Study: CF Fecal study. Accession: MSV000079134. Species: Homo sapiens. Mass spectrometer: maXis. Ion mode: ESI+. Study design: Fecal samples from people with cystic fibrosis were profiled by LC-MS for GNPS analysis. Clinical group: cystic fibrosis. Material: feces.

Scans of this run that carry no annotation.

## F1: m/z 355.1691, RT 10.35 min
major [above 30% of base peak] | 355.169
moderate [10-30%] | 191.013, 213.072
minor [below 10%] | 166.975, 167.992, 169.985, 173.037, 178.992, 180.995, 182.992, 190.005, 205.026, 227.087, 245.058, 286.098, 331.301

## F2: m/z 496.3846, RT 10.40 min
major [above 30% of base peak] | 494.564, 496.385
minor [below 10%] | 209.110, 477.406

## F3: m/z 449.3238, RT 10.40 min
major [above 30% of base peak] | 449.324
moderate [10-30%] | 333.241
minor [below 10%] | 147.115, 327.209, 334.251, 355.173, 447.306

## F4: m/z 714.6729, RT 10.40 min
major [above 30% of base peak] | 242.285
moderate [10-30%] | 243.288, 299.137, 584.260
minor [below 10%] | 240.120, 259.210, 286.133, 300.143, 495.380, 496.383, 573.291, 585.273

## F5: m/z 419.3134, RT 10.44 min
major [above 30% of base peak] | 419.311
minor [below 10%] | 135.113, 229.161, 303.232, 335.155, 353.180, 374.196, 376.199, 394.216, 396.202

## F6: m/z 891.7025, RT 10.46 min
major [above 30% of base peak] | 418.328, 419.314
moderate [10-30%] | 420.315
minor [below 10%] | 205.104, 264.266, 303.226, 398.336, 412.281, 417.333, 421.225, 421.319, 473.400, 474.407, 495.376, 496.386

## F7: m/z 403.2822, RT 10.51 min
major [above 30% of base peak] | 403.283
minor [below 10%] | 137.061, 299.176, 315.229, 316.230, 329.188, 331.193, 401.267

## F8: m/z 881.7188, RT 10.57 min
major [above 30% of base peak] | 409.329, 495.382, 496.384
moderate [10-30%] | 410.334
minor [below 10%] | 411.342, 497.388

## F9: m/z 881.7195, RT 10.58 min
major [above 30% of base peak] | 409.329, 495.380
moderate [10-30%] | 410.332, 496.384
minor [below 10%] | 407.311, 411.333, 497.387, 498.389

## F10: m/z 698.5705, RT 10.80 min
major [above 30% of base peak] | 306.279
moderate [10-30%] | 151.075, 307.282, 324.288, 339.269, 417.373, 680.558, 698.571
minor [below 10%] | 177.163, 263.236, 308.283, 321.257, 340.265, 418.371, 662.552, 663.554, 681.569, 682.563

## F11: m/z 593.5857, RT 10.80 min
major [above 30% of base peak] | 151.075, 175.074, 416.365, 417.371
moderate [10-30%] | 152.081, 191.106, 216.078, 217.086, 418.378, 441.372, 482.372, 557.377, 558.387, 593.590
minor [below 10%] | 141.016, 150.070, 177.088, 247.094

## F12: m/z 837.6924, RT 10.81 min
major [above 30% of base peak] | 367.318, 495.381, 496.384
moderate [10-30%] | 368.321
minor [below 10%] | 151.077, 363.286, 365.307, 497.385
